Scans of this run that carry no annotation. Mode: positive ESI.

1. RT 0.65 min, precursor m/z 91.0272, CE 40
56.965  100.0
62.982  2.6
79.018  7.0
88.023  8.9

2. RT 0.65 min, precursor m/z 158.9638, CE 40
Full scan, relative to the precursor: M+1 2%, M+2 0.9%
90.977  100.0

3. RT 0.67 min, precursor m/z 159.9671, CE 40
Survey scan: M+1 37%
90.977  100.0
91.980  3.0

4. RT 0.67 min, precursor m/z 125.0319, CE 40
56.965  25.1
84.960  100.0
102.970  31.5
120.981  3.3

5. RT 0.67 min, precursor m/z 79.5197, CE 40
56.965  100.0
58.505  3.0
67.510  42.0
76.515  48.1

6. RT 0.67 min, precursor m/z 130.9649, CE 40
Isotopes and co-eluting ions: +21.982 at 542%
66.525  40.0
84.960  100.0
117.821  45.9

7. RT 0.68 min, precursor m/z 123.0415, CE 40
55.130  15.1
80.948  100.0
82.945  58.3
95.590  16.2
116.137  15.2
119.806  15.2

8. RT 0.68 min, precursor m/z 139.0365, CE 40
80.948  100.0

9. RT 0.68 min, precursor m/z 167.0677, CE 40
80.948  100.0
84.960  35.2
98.919  13.2
158.173  9.9

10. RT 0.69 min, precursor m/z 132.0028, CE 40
52.551  85.0
65.284  95.3
69.562  87.2
73.915  79.3
126.697  100.0

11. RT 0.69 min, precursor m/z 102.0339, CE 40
56.050  100.0
63.436  93.1

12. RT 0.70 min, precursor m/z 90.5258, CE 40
51.559  45.9
53.520  57.6
55.806  53.8
56.965  95.4
62.982  100.0
76.515  59.9
79.473  57.2
82.457  57.8

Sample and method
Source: Canis lupus familiaris
Instrument: Thermo Q Exactive Orbitrap
Run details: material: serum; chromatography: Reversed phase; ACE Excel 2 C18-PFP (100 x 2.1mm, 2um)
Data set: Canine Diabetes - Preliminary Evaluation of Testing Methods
